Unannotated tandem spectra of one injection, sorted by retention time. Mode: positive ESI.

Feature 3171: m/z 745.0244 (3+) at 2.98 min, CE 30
1182.5625 (240), 1181.5555 (380), 1108.5247 (295), 1051.5068 (261), 1025.4611 (235), 973.4731 (333),
972.9731 (233), 955.4561 (476), 954.4519 (1000), 945.4667 (233), 944.9632 (377), 944.4610 (369),
841.4031 (308), 837.4214 (357), 785.3869 (315), 784.3834 (753), 687.3307 (400), 526.7575 (284),
526.2556 (564), 187.0714 (731), 159.0764 (647), 155.0817 (243)

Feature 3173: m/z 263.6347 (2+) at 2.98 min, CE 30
397.2199 (99), 341.2192 (159), 340.1975 (165), 308.1712 (101), 290.1622 (109), 251.1503 (153),
244.1655 (285), 232.1186 (132), 227.1138 (668), 209.1030 (99), 196.6000 (397), 157.1337 (367),
143.1179 (115), 130.0498 (506), 129.1019 (93), 124.0392 (131), 110.0712 (869), 96.0443 (216),
90.0550 (176), 86.0964 (711), 84.0444 (1000), 70.0651 (241)

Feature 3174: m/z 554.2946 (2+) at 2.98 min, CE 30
950.4837 (180), 933.4612 (169), 823.4313 (294), 822.4289 (1000), 821.4292 (406), 766.4092 (173),
765.4075 (669), 764.4042 (396), 669.3583 (138), 668.3543 (599), 667.3526 (561), 497.2828 (128),
466.7422 (211), 383.2074 (566), 382.7063 (361), 334.6815 (164), 334.1806 (130), 186.0872 (126),
157.0971 (271), 155.0812 (135), 129.1022 (837), 127.0867 (216)

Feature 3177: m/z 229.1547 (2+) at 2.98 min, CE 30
229.1545 (132), 116.0705 (1000), 86.0964 (726), 70.0651 (119)

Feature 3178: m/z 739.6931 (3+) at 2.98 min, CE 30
1182.5553 (199), 1181.5530 (316), 1092.5314 (224), 1035.5118 (234), 995.4907 (189), 965.4786 (315),
964.9772 (309), 939.4601 (495), 938.4576 (1000), 937.4675 (224), 936.9653 (395), 936.4645 (537),
837.4238 (263), 825.4099 (300), 769.3918 (234), 768.3896 (582), 671.3357 (378), 518.7604 (339),
518.2588 (635), 187.0712 (544), 159.0763 (511), 155.0813 (269)

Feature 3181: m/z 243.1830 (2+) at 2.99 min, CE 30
346.2419 (51), 345.2383 (313), 324.2168 (62), 302.1964 (142), 243.1829 (231), 215.1515 (87),
202.1073 (224), 193.6401 (192), 193.1384 (1000), 173.1227 (112), 164.6097 (99), 123.1168 (212),
102.0913 (368), 85.0648 (149), 81.0699 (46), 62.0601 (85), 57.0699 (96)

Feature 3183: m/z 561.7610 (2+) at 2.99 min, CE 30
857.4001 (133), 767.3539 (262), 766.3503 (1000), 694.3657 (155), 687.3298 (153), 669.3331 (193),
624.2989 (183), 596.2831 (109), 519.2402 (109), 432.2063 (142), 383.6808 (187), 357.1766 (480),
329.1559 (202), 298.6422 (149), 268.1288 (136), 260.1236 (363), 187.1077 (276), 171.0766 (260),
165.1017 (154), 155.0824 (179), 129.1023 (286), 127.0868 (228)

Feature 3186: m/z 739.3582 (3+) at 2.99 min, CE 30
1181.5525 (326), 1092.5363 (216), 1025.4636 (188), 965.4788 (295), 964.9785 (359), 939.4589 (372),
938.4578 (1000), 936.9655 (322), 936.4645 (484), 852.4215 (207), 837.4195 (225), 825.4092 (254),
768.3894 (535), 739.3638 (211), 671.3352 (333), 518.7610 (251), 518.2588 (596), 469.7312 (200),
384.6986 (191), 187.0714 (420), 159.0764 (419), 155.0816 (240)

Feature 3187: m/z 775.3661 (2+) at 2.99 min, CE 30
1364.6205 (96), 1363.6215 (168), 1306.5934 (157), 1139.5244 (85), 1138.5222 (151), 871.3932 (128),
814.3702 (120), 736.3636 (233), 686.3063 (101), 680.3430 (96), 679.3421 (464), 582.2874 (255),
550.2633 (87), 493.2412 (163), 469.2450 (83), 412.2195 (253), 396.1867 (105), 244.1291 (480),
226.1188 (97), 187.1077 (1000), 186.1238 (117), 155.0815 (361)

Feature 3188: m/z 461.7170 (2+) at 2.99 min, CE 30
680.3130 (212), 679.3053 (733), 661.2911 (276), 568.2706 (168), 536.2525 (205), 535.2508 (1000),
512.2534 (168), 511.2507 (705), 414.1979 (500), 412.1818 (184), 268.1291 (413), 261.1451 (196),
244.1292 (628), 242.1136 (232), 201.0871 (240), 171.0763 (336), 169.0970 (235), 155.0816 (404),
148.0604 (155), 145.0606 (152), 129.1022 (195), 127.0865 (393)

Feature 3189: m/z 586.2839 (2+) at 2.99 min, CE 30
984.4576 (149), 921.4544 (141), 920.4579 (292), 807.4111 (123), 571.3039 (141), 570.2989 (508),
513.2782 (184), 493.7338 (175), 493.2331 (554), 492.7318 (1000), 461.2355 (127), 460.7328 (256),
436.2085 (126), 408.1976 (329), 407.6978 (634), 375.6979 (229), 244.1290 (147), 187.1073 (144),
171.0765 (244), 159.1127 (518), 155.0815 (120), 127.0863 (129)

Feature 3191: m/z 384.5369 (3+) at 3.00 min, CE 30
628.2954 (228), 500.2375 (211), 420.2200 (63), 419.7189 (120), 406.2237 (102), 405.7227 (196),
363.6788 (129), 363.1773 (461), 315.1524 (336), 314.6512 (1000), 314.1710 (92), 300.6542 (146),
296.1607 (213), 266.1246 (286), 259.1353 (208), 250.6222 (72), 236.6244 (252), 235.1186 (99),
217.1185 (264), 199.1078 (127), 183.1492 (210), 155.0942 (98)

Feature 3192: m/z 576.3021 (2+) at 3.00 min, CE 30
839.4362 (56), 838.4319 (142), 810.4361 (71), 628.2949 (194), 573.3154 (172), 545.3185 (58),
500.2372 (84), 419.7193 (91), 405.7216 (101), 363.1776 (369), 315.1710 (68), 315.1553 (64),
314.6511 (392), 314.1711 (1000), 300.6537 (55), 266.1246 (223), 249.0983 (63), 235.1190 (182),
217.1181 (552), 195.1130 (59), 183.1491 (61), 155.0935 (79)

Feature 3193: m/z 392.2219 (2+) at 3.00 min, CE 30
656.3817 (110), 655.3774 (358), 585.3431 (82), 584.3402 (326), 527.3186 (60), 415.2387 (152),
414.2348 (1000), 309.1819 (45), 301.1866 (104), 244.1657 (224), 226.1548 (70), 200.1031 (47),
189.0876 (46), 155.0815 (101), 129.1022 (68), 129.0659 (566), 115.0866 (61), 101.0709 (824),
86.0964 (234), 86.0601 (61)

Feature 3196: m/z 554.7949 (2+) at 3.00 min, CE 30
951.4844 (209), 934.4622 (162), 823.4308 (727), 822.4290 (636), 821.4276 (199), 766.4098 (499),
765.4086 (655), 764.4050 (273), 669.3585 (391), 668.3552 (819), 667.3533 (524), 467.2430 (204),
383.7089 (409), 383.2072 (685), 382.7064 (255), 334.6798 (156), 334.1802 (134), 157.0968 (237),
155.0816 (187), 130.1061 (183), 129.1023 (1000), 127.0864 (261)

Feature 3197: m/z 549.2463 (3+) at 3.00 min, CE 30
994.4889 (342), 759.3823 (426), 737.3370 (385), 733.8497 (505), 705.8434 (624), 705.3408 (870),
695.3855 (611), 680.3266 (456), 679.8268 (552), 648.3298 (550), 647.8281 (1000), 636.3141 (343),
604.8145 (272), 604.3128 (667), 600.2728 (324), 582.3389 (347), 476.2292 (396), 412.2302 (376),
380.1939 (759), 329.1933 (317), 173.0555 (760), 171.0762 (376)

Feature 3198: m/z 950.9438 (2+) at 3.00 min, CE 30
1646.7474 (253), 1645.7606 (383), 1533.7106 (74), 1532.7100 (117), 1476.6896 (88), 1475.6860 (144),
1308.5994 (66), 1307.5966 (138), 1123.5214 (65), 1122.5168 (180), 1008.4918 (87), 1007.4905 (265),
872.8975 (105), 872.4072 (716), 871.9092 (1000), 823.8818 (120), 823.3820 (194), 794.3687 (82),
736.3279 (79), 624.2983 (91), 357.1770 (109), 268.1291 (82)

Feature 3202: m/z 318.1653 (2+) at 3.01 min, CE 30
431.2343 (62), 430.2298 (246), 412.2197 (52), 299.1715 (62), 260.1605 (277), 242.1500 (188),
206.6140 (47), 205.0774 (53), 178.1058 (98), 177.1023 (980), 171.0764 (385), 163.1078 (80),
155.0819 (83), 145.0971 (128), 143.0815 (135), 128.0706 (195), 127.0866 (64), 121.0843 (103),
120.0808 (1000), 86.0964 (70), 86.0600 (460), 70.0652 (250)

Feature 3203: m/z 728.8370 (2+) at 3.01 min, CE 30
1269.5851 (78), 1268.5892 (176), 1241.5966 (167), 1240.5942 (384), 1156.5054 (46), 1155.5106 (90),
1125.5399 (54), 1124.5316 (132), 1097.5378 (53), 1096.5369 (109), 1013.5027 (68), 1011.4517 (97),
942.4689 (51), 548.7718 (69), 506.7304 (42), 506.2287 (105), 300.1185 (88), 190.0906 (46),
189.0871 (1000), 171.0765 (64)

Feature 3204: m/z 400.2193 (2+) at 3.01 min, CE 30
672.3688 (102), 671.3727 (237), 601.3395 (79), 600.3348 (230), 509.2721 (70), 431.2325 (213),
430.2296 (1000), 412.2188 (158), 317.1820 (97), 260.1606 (288), 242.1496 (268), 171.0764 (107),
170.0925 (122), 155.0814 (302), 129.1023 (199), 129.0659 (706), 127.0865 (133), 115.0870 (73),
101.0710 (936), 86.0964 (327), 86.0600 (74), 84.0807 (187)

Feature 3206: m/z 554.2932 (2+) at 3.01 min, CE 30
950.4750 (235), 933.4604 (187), 932.4636 (114), 823.4281 (201), 822.4296 (857), 821.4272 (517),
766.4127 (174), 765.4078 (644), 764.4055 (551), 669.3583 (112), 668.3549 (618), 667.3530 (918),
497.2814 (167), 466.7390 (158), 383.7091 (132), 383.2069 (625), 382.7065 (608), 334.1807 (168),
157.0972 (319), 155.0813 (123), 129.1023 (1000), 127.0866 (311)

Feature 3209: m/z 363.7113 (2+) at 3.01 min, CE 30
656.3791 (66), 655.3763 (175), 612.3454 (143), 585.3459 (88), 584.3392 (283), 555.3109 (105),
443.2419 (88), 442.2407 (378), 425.2146 (86), 415.2383 (201), 414.2349 (1000), 301.1863 (106),
244.1656 (304), 226.1541 (85), 200.1034 (77), 171.0764 (496), 143.1179 (141), 143.0816 (430),
129.1020 (79), 115.0866 (768), 86.0964 (445), 86.0600 (386)

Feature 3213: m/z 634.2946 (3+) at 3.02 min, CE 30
1289.5902 (122), 950.4751 (117), 821.4271 (133), 766.3452 (99), 764.3937 (109), 694.8243 (173),
694.3243 (482), 693.8240 (557), 679.8184 (109), 651.3182 (103), 431.2318 (110), 430.2295 (1000),
412.2181 (180), 357.1768 (285), 268.1286 (182), 260.1606 (242), 260.1241 (480), 242.1502 (138),
237.1222 (92), 207.1130 (95), 171.0764 (227), 155.0816 (119)

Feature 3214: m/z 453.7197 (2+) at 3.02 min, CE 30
664.3137 (193), 663.3089 (671), 645.2990 (150), 592.2734 (133), 536.2573 (163), 535.2510 (1000),
511.2512 (560), 493.2429 (158), 438.1988 (125), 414.1983 (348), 396.1863 (204), 339.1658 (198),
268.1291 (382), 244.1292 (521), 226.1188 (234), 211.1079 (144), 171.0767 (277), 169.0966 (160),
155.0814 (408), 129.1021 (198), 127.0866 (355), 118.0864 (147)

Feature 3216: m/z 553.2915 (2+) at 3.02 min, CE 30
950.4715 (144), 932.4523 (138), 822.4316 (438), 821.4268 (868), 765.4058 (300), 764.4042 (808),
668.3555 (285), 667.3544 (1000), 497.2837 (183), 466.2411 (118), 383.2063 (265), 382.7064 (773),
334.1801 (242), 329.1944 (89), 266.1135 (83), 203.1028 (83), 186.0880 (97), 168.0771 (81),
157.0972 (289), 155.0816 (186), 129.1023 (913), 127.0869 (253)

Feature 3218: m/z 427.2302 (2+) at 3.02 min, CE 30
726.3970 (94), 725.3945 (238), 613.3508 (87), 612.3463 (316), 555.3241 (122), 443.2438 (179),
442.2408 (1000), 425.2143 (157), 363.7020 (72), 363.2006 (212), 329.1946 (53), 284.1604 (147),
256.1664 (67), 221.6236 (64), 171.0764 (747), 143.0814 (132), 129.0660 (91), 101.0710 (229)

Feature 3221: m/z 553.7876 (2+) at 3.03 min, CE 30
950.4709 (185), 933.4611 (76), 932.4589 (144), 822.4283 (341), 821.4263 (734), 765.4080 (246),
764.4039 (666), 668.3549 (288), 667.3522 (1000), 497.2820 (185), 466.7411 (76), 466.2393 (102),
383.2072 (274), 382.7061 (738), 334.1798 (201), 329.1934 (84), 203.1028 (116), 168.0769 (73),
157.0969 (333), 155.0817 (158), 129.1022 (876), 127.0866 (239)

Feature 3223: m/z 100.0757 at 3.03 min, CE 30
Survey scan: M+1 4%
100.0756 (1000), 100.0393 (7)

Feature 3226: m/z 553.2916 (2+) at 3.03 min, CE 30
950.4741 (159), 932.4572 (117), 822.4298 (251), 821.4258 (664), 765.4077 (205), 764.4045 (611),
747.3730 (70), 668.3545 (296), 667.3525 (1000), 497.2839 (145), 466.2422 (64), 383.2076 (219),
382.7061 (705), 334.1807 (211), 329.1923 (109), 268.1271 (63), 203.1028 (125), 157.0971 (265),
155.0814 (164), 136.0764 (63), 129.1023 (781), 127.0865 (258)

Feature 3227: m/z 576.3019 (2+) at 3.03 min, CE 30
968.4634 (100), 905.4637 (81), 904.4636 (225), 871.4097 (194), 807.4113 (173), 750.3898 (98),
717.3333 (99), 653.3351 (74), 571.3027 (68), 570.2990 (331), 513.2781 (117), 485.2361 (405),
484.7344 (1000), 452.7354 (193), 436.2075 (193), 408.1993 (128), 407.6973 (476), 404.2089 (88),
375.6982 (183), 159.1128 (358), 155.0814 (137), 127.0866 (82)

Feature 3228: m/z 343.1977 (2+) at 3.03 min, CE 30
343.1973 (85), 286.1773 (62), 268.1657 (83), 246.1459 (46), 240.1704 (124), 197.1284 (198),
169.1334 (391), 155.0815 (1000), 143.1180 (45), 129.1024 (46), 127.0865 (514), 86.0964 (290)

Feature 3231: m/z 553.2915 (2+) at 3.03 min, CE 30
951.4769 (72), 950.4723 (199), 932.4658 (104), 822.4290 (230), 821.4260 (649), 765.4083 (193),
764.4050 (602), 668.3546 (284), 667.3525 (1000), 497.2832 (164), 383.2080 (196), 382.7060 (724),
334.1794 (260), 329.1926 (109), 204.1050 (89), 203.1025 (135), 187.0715 (76), 157.0971 (312),
155.0817 (177), 142.0494 (67), 129.1022 (757), 127.0866 (281)

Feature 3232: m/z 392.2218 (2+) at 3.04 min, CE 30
657.3862 (110), 656.3802 (399), 655.3783 (95), 585.3424 (333), 584.3401 (118), 416.2398 (138),
415.2376 (794), 414.2348 (662), 309.1812 (109), 301.1870 (106), 245.1685 (157), 244.1655 (289),
226.1553 (93), 189.0871 (685), 177.1017 (112), 155.0817 (138), 130.0701 (119), 129.0659 (729),
102.0742 (135), 101.0709 (1000), 86.0964 (289), 86.0601 (122)

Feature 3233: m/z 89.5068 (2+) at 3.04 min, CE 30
131.9743 (85), 113.9637 (365), 98.5120 (82), 89.5067 (162), 87.0041 (946), 86.5056 (49),
82.9966 (84), 78.4996 (57), 77.9988 (1000), 72.0444 (47), 68.9936 (96), 44.0495 (585),
42.0339 (105)

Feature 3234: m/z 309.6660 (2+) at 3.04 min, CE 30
416.2402 (61), 415.2380 (337), 414.2347 (215), 302.1899 (123), 301.1872 (185), 245.1685 (185),
244.1656 (304), 227.1581 (66), 226.1555 (73), 208.1226 (138), 207.6209 (105), 207.1129 (81),
178.1058 (373), 177.1022 (820), 171.0763 (118), 147.1130 (97), 129.1024 (128), 121.0842 (277),
120.0808 (1000), 86.0601 (162), 84.0807 (82), 70.0651 (135)

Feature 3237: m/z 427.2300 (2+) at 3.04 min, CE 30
726.3977 (148), 614.3495 (42), 613.3494 (183), 612.3484 (74), 556.3281 (56), 444.2456 (65),
443.2437 (371), 442.2404 (375), 425.2141 (57), 363.7020 (124), 285.1636 (40), 284.1603 (72),
244.1291 (1000), 227.1027 (48), 172.0799 (104), 171.0764 (425), 157.1334 (50), 147.0763 (151),
143.0814 (79), 129.0657 (74), 101.0709 (152)

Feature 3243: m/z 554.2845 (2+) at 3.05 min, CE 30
950.4738 (177), 822.4291 (271), 821.4276 (373), 765.4101 (271), 764.4033 (409), 668.3550 (395),
667.3519 (916), 497.2804 (193), 479.2628 (212), 383.2078 (295), 382.7061 (661), 334.1804 (220),
329.1936 (161), 311.1716 (208), 301.1505 (915), 244.1289 (954), 226.1185 (387), 169.0970 (186),
157.0969 (264), 155.0815 (1000), 129.1022 (820), 127.0865 (698)

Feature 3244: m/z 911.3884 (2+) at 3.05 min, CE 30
1258.5546 (429), 1257.5537 (685), 1195.5557 (156), 1194.5566 (587), 1193.5555 (1000), 959.4421 (385),
958.4410 (787), 895.4453 (360), 894.4424 (870), 717.3372 (136), 565.2239 (163), 479.7248 (146),
436.1823 (583), 408.1878 (424), 397.1720 (621), 379.1611 (402), 369.1764 (128), 333.1557 (381),
300.1189 (883), 266.1135 (236), 171.0766 (241), 165.1022 (211)

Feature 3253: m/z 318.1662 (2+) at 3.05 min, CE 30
247.1275 (58), 244.1291 (111), 243.1340 (131), 201.1232 (149), 189.1232 (86), 187.0713 (548),
177.1021 (62), 173.1284 (357), 171.0763 (96), 159.0764 (1000), 143.1179 (127), 141.0658 (464),
136.0757 (169), 132.1019 (365), 130.0499 (65), 129.1022 (112), 120.0807 (90), 102.0548 (118),
86.0964 (358), 86.0601 (203), 84.0444 (84), 70.0652 (190)

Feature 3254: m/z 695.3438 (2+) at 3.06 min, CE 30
1204.5787 (215), 1203.5804 (392), 1176.5671 (200), 1175.5775 (193), 1033.5067 (203), 937.4567 (374),
936.4530 (1000), 908.4580 (397), 778.3743 (211), 766.3846 (167), 721.3514 (338), 669.3315 (409),
624.2997 (169), 612.3102 (188), 513.2405 (309), 454.2301 (854), 357.1773 (390), 268.1294 (193),
214.1297 (259), 197.1034 (331), 187.1077 (942), 155.0813 (190)

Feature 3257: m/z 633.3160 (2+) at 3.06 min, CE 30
1023.5460 (78), 1022.5363 (210), 896.4308 (46), 895.4821 (372), 894.4787 (1000), 877.4531 (44),
781.4294 (96), 653.3707 (87), 554.3045 (166), 497.2838 (53), 447.7432 (97), 344.1564 (59),
327.1299 (45), 301.1141 (326), 284.0875 (42), 283.1038 (66), 244.1280 (46), 244.0930 (213),
242.1131 (83), 198.0873 (88), 171.0765 (81), 133.0607 (191)

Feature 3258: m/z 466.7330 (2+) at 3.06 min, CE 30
668.3536 (295), 667.3527 (1000), 555.3083 (126), 554.3051 (502), 497.2838 (396), 382.7069 (111),
379.1611 (102), 344.1451 (104), 334.1833 (115), 333.1556 (169), 329.1939 (171), 279.1342 (108),
266.1134 (171), 205.0820 (145), 187.0718 (106), 165.1024 (287), 148.0605 (398), 136.0754 (87),
130.0501 (165), 129.1022 (579), 110.0711 (86), 102.0550 (164)

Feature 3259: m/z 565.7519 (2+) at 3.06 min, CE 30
715.2897 (196), 459.1925 (180), 458.1888 (975), 398.2038 (85), 388.2191 (94), 383.1555 (226),
345.1404 (259), 311.1710 (103), 288.1191 (1000), 270.1086 (94), 258.1087 (160), 246.1090 (82),
213.0862 (105), 191.0661 (148), 171.1127 (218), 171.0766 (272), 159.0764 (132), 155.0815 (142),
143.1179 (448), 143.0819 (83), 129.1022 (143), 127.0868 (134)

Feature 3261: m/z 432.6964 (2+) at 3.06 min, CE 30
717.3331 (216), 689.3391 (193), 547.2626 (525), 520.2704 (236), 519.2676 (1000), 400.1946 (151),
345.1718 (281), 318.1292 (521), 317.1622 (258), 316.6612 (782), 260.1371 (182), 205.0816 (139),
187.0721 (136), 171.0764 (412), 155.0818 (185), 148.0605 (481), 143.0815 (192), 130.0498 (247),
129.1022 (160), 127.0865 (168), 120.0809 (133), 102.0550 (330)

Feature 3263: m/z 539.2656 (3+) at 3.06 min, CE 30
884.4471 (206), 771.3992 (402), 751.3718 (184), 732.3403 (218), 714.3787 (270), 704.3470 (350),
695.3494 (203), 694.8492 (320), 644.3429 (190), 643.3414 (665), 618.3016 (252), 590.3053 (167),
528.3173 (367), 501.2532 (182), 442.7270 (267), 383.1924 (1000), 372.2265 (356), 301.1874 (410),
295.6554 (414), 286.1399 (167), 244.1649 (373), 171.0765 (338)

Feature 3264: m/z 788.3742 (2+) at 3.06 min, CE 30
1204.5758 (310), 1203.5735 (616), 1175.5756 (239), 1033.5067 (397), 964.4402 (247), 937.4588 (324),
936.4536 (1000), 908.4527 (425), 907.4175 (378), 788.3844 (275), 766.3834 (254), 669.3321 (390),
641.3036 (234), 640.2942 (964), 612.3103 (283), 543.2413 (621), 513.2422 (410), 373.1719 (423),
268.1293 (263), 214.1303 (374), 197.1038 (460), 171.0765 (218)

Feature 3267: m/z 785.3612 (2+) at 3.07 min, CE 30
1311.5985 (130), 1310.5970 (277), 1283.6064 (211), 1282.6025 (427), 1197.5198 (82), 1167.5408 (50),
1166.5414 (136), 1139.5437 (50), 1138.5509 (116), 1126.5508 (59), 1055.5096 (61), 1053.4690 (46),
1027.4436 (100), 999.4485 (42), 883.3900 (54), 728.3328 (48), 569.7769 (57), 527.2342 (50),
300.1191 (79), 261.1270 (70), 260.1241 (1000), 171.0764 (271)

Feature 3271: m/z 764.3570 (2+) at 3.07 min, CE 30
1270.6034 (40), 1269.5903 (139), 1268.5878 (245), 1241.5925 (232), 1240.5922 (497), 1156.5026 (48),
1155.5022 (97), 1125.5345 (70), 1124.5345 (167), 1097.5367 (56), 1096.5388 (130), 1084.5380 (71),
1013.4974 (59), 1011.4522 (63), 728.3333 (47), 548.7727 (53), 506.2277 (70), 300.1187 (69),
261.1266 (76), 260.1240 (1000), 171.0764 (271)

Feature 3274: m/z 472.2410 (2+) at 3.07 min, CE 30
758.3785 (134), 730.3868 (71), 673.3642 (74), 588.2728 (235), 454.2296 (1000), 355.1611 (241),
338.1346 (253), 247.1286 (83), 244.1290 (252), 229.1181 (701), 209.0919 (394), 208.1079 (559),
187.1077 (322), 183.1128 (270), 181.0971 (285), 180.1129 (99), 173.0919 (186), 155.0815 (169),
129.1024 (124), 127.0867 (119), 118.0860 (66), 102.0549 (429)

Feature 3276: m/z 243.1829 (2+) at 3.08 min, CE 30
424.3058 (119), 303.1994 (89), 302.1962 (663), 243.1828 (374), 123.1168 (348), 103.0948 (41),
102.0913 (1000), 81.0699 (55), 62.0601 (194)

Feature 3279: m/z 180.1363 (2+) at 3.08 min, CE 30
246.1812 (229), 229.1546 (146), 147.1129 (125), 129.1022 (288), 101.1074 (50), 87.0996 (48),
86.0964 (1000), 84.0808 (583), 72.0808 (146), 69.0699 (125)

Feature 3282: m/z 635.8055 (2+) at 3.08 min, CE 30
1012.4848 (133), 1011.4850 (305), 984.4919 (322), 983.4905 (795), 899.4064 (58), 898.4030 (169),
797.4232 (45), 770.3433 (52), 471.2306 (41), 261.1268 (84), 260.1241 (1000), 171.0765 (293),
147.0766 (48), 143.0816 (105)

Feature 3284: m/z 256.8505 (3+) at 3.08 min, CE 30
345.2383 (212), 302.1962 (525), 264.6672 (203), 245.1497 (317), 239.1484 (231), 234.1770 (248),
227.1386 (141), 202.1071 (656), 193.1384 (459), 190.1244 (239), 184.1330 (302), 162.0762 (139),
143.0941 (1000), 133.0861 (283), 129.1024 (185), 123.1168 (697), 123.0784 (137), 89.0597 (303),
86.0963 (432), 85.0648 (317), 84.0808 (157), 81.0700 (193)

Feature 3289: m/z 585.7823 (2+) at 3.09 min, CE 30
985.4515 (128), 984.4545 (342), 888.4073 (215), 887.4037 (583), 830.3837 (247), 733.3282 (177),
570.2995 (295), 493.2333 (448), 492.7321 (1000), 444.2054 (152), 416.1974 (174), 415.6952 (552),
415.1627 (329), 301.1521 (131), 287.1422 (180), 286.1398 (184), 244.1293 (308), 187.1076 (128),
171.0765 (168), 159.1128 (399), 155.0815 (383), 127.0867 (206)

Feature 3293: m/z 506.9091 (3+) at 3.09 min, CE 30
726.3888 (297), 675.2962 (275), 674.2931 (1000), 610.2941 (499), 594.2822 (190), 593.7776 (229),
513.2655 (281), 495.2558 (264), 485.2719 (607), 462.2013 (315), 400.1807 (418), 382.1699 (505),
338.1513 (222), 337.6500 (669), 305.6506 (314), 272.1241 (443), 260.1237 (311), 254.1137 (324),
213.0984 (409), 171.1133 (249), 171.0763 (648), 156.0768 (469)

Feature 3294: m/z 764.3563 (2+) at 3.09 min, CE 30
1271.5883 (77), 1270.5946 (241), 1269.5918 (118), 1243.6027 (123), 1242.5961 (461), 1241.5970 (286),
1240.5947 (72), 1157.5009 (82), 1156.5011 (62), 1126.5399 (143), 1125.5364 (89), 1098.5470 (112),
1097.5303 (84), 1014.5004 (59), 1013.4557 (56), 1012.4510 (52), 300.1191 (77), 262.1299 (80),
261.1272 (327), 260.1241 (1000), 172.0796 (56), 171.0765 (308)

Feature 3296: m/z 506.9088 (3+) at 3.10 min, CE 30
726.3854 (235), 675.2963 (339), 674.2913 (1000), 610.2956 (500), 593.7800 (202), 513.2637 (243),
495.2560 (287), 485.2712 (691), 462.2003 (268), 400.1811 (468), 382.1704 (539), 338.1501 (250),
337.6498 (777), 325.1491 (192), 305.6507 (332), 272.1241 (447), 260.1239 (260), 254.1137 (386),
213.0982 (525), 171.1126 (290), 171.0764 (621), 156.0766 (575)

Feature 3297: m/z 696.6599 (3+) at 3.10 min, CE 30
1448.6709 (235), 1181.5563 (307), 1025.4629 (314), 858.3995 (261), 837.4192 (248), 724.8416 (292),
715.8413 (253), 640.2937 (646), 543.2407 (499), 535.2480 (246), 373.1721 (545), 339.1664 (232),
268.1291 (741), 226.1179 (411), 205.0819 (980), 187.1064 (356), 187.0716 (1000), 171.0762 (424),
170.0445 (539), 169.0969 (307), 159.0762 (619), 155.0814 (580)

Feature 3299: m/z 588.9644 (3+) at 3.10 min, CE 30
821.4249 (208), 798.3819 (130), 797.3912 (296), 782.3977 (150), 781.8975 (463), 781.3973 (1000),
780.8972 (950), 772.3888 (111), 764.4069 (151), 740.3691 (106), 724.8735 (162), 724.3749 (164),
668.3539 (260), 667.3521 (826), 612.3152 (102), 554.3037 (198), 497.2834 (137), 382.7056 (172),
318.1306 (141), 292.6621 (140), 177.1023 (849), 171.0767 (110)

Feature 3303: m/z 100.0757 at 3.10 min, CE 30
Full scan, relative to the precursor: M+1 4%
100.0756 (1000), 100.0391 (6)

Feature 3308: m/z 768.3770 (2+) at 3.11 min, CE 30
1251.6147 (274), 1250.6150 (515), 1223.6173 (126), 1222.6183 (230), 1080.5525 (112), 984.4913 (300),
983.4911 (880), 955.4966 (232), 926.4702 (275), 898.4731 (227), 758.3800 (234), 701.3585 (141),
616.8030 (131), 610.2826 (176), 588.2745 (239), 554.2639 (131), 553.2625 (711), 456.2096 (211),
286.1399 (1000), 268.1289 (260), 189.0871 (366), 155.0816 (148)

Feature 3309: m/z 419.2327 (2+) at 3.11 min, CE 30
652.3600 (156), 651.3573 (549), 624.3633 (99), 623.3618 (371), 594.3357 (194), 567.3452 (206),
566.3414 (826), 481.2507 (72), 384.1977 (78), 353.2187 (124), 283.6745 (100), 244.1292 (363),
241.1264 (91), 214.1300 (171), 197.1035 (260), 187.1077 (1000), 183.1489 (87), 171.0768 (100),
155.0814 (513), 129.1023 (84), 127.0866 (427), 110.0713 (77)

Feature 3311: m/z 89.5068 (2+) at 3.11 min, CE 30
131.9740 (91), 113.9636 (272), 98.5120 (139), 89.5068 (174), 87.5051 (41), 87.0040 (1000),
82.9965 (54), 78.4996 (61), 77.9987 (992), 72.0445 (51), 68.9934 (41), 44.0495 (732),
42.0339 (94)

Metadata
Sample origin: Lacticaseibacillus casei
Acquired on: Thermo Orbitrap Exploris 120
Medium: MRS
Time: 2 hours
Method: positive ion mode, reversed phase
Treatment: hydrogen peroxide oxidative stress
Material: bacterial cells
Genotype: wild type
Dose: 1.5 mM
Study: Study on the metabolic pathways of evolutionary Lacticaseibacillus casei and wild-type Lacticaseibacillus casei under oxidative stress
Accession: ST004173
